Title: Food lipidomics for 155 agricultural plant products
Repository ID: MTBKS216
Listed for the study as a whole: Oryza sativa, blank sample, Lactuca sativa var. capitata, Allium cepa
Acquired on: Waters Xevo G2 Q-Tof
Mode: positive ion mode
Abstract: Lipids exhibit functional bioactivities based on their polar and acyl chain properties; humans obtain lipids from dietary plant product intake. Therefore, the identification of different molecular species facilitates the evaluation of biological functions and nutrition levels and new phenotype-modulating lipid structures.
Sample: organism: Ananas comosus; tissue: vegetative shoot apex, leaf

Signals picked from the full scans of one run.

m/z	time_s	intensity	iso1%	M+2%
808.7937	566	4.0e2	-	-
844.7924	566	1.0e3	-	-
727.7171	566	5.9e2	-	-
125.1085	566	3.8e2	-	-
726.7045	567	9.4e2	-	-
188.9614	567	7.7e2	-	-
866.7870	567	4.6e2	-	-
872.8126	567	1.7e3	-	-
871.8053	567	1.6e3	-	-
792.7905	567	1.0e3	25	-
392.2900	567	7.5e2	-	-
183.1507	567	4.9e2	-	-
973.8988	567	4.6e2	-	-
708.6762	567	4.5e2	-	-
879.8166	567	4.3e2	-	-
835.7210	567	3.6e2	-	-
932.8577	568	1.3e3	-	-
839.8123	568	7.4e2	-	-
692.5207	568	5.5e2	-	-
613.5812	568	5.4e2	-	-
690.4804	568	4.4e2	-	-
919.6427	568	1.0e3	80	109
858.7987	568	6.1e2	-	-
301.2213	568	3.8e2	-	-
838.8448	569	8.2e2	-	-
411.3992	569	4.8e2	-	-
199.1697	569	3.7e2	-	-
391.2807	569	1.4e3	-	-
991.9369	569	7.3e2	-	-
867.8170	569	4.8e2	-	-
784.5751	569	4.0e2	-	-
993.9671	569	3.8e2	-	-
981.8692	569	8.5e2	-	-
935.8113	569	7.1e2	-	-
690.5141	569	6.5e2	-	-
934.8571	569	5.5e2	-	-
833.7869	569	5.4e2	-	-
125.1052	569	5.4e2	-	-
219.1694	569	5.4e2	-	-
167.0334	569	5.1e2	-	-
708.6657	569	4.9e2	-	-
709.6652	569	4.3e2	-	-
808.8154	569	4.2e2	-	-
809.8076	569	4.0e2	-	-
395.3610	569	3.7e2	-	-
872.8026	570	1.5e3	-	-
170.1301	570	1.1e3	-	-
971.8740	570	8.0e2	-	-
791.7839	570	7.4e2	-	-
662.6834	570	6.5e2	-	-
151.1208	570	4.5e2	-	-
958.8765	570	4.5e2	-	-
682.6558	570	4.1e2	-	-
838.8208	570	9.5e2	53	-
188.9592	570	8.8e2	-	-
409.3888	570	4.4e2	-	-
872.5786	570	1.6e3	-	-
904.8493	570	1.4e3	-	-
871.7916	570	1.1e3	-	-
1081.8283	570	5.6e2	-	-
199.1640	570	4.0e2	-	-
990.9379	571	1.0e3	-	-
866.8239	571	6.9e2	-	-
1351.2902	571	4.5e2	-	-
718.5468	571	3.6e2	-	-
149.0260	571	7.8e2	-	-
844.7974	571	6.1e2	-	-
1428.3862	571	7.8e2	-	-
784.5390	571	5.8e2	-	-
1220.1091	572	4.1e2	-	-
199.1727	572	3.9e2	-	-
190.9571	572	8.6e2	-	-
279.1618	572	4.3e2	-	-
893.8375	572	6.8e2	-	-
322.2688	572	4.2e2	-	-
970.8434	572	3.7e2	-	-
934.8651	573	6.1e2	-	-
832.7731	573	4.8e2	-	-
1429.3699	573	4.7e2	-	-
125.1083	573	3.6e2	-	-
169.1344	573	1.2e3	-	-
1424.3963	573	8.9e2	131	-
866.8088	573	6.6e2	-	-
824.7494	573	5.2e2	-	-
301.2114	573	4.4e2	-	-
968.8621	573	1.1e3	66	26
167.0360	573	8.9e2	-	-
409.3750	573	4.3e2	-	-
409.3909	573	4.8e2	-	-
892.8420	574	1.1e3	-	-
893.8615	574	9.7e2	-	-
1429.3913	574	5.7e2	-	-
796.7331	574	3.8e2	-	-
183.1413	574	3.7e2	-	-
692.5279	574	3.5e2	-	-
892.8285	574	1.1e3	-	-
1428.4056	574	8.6e2	-	-
128.1091	574	5.9e2	-	-
155.1203	574	3.8e2	-	-
716.5125	574	3.7e2	-	-
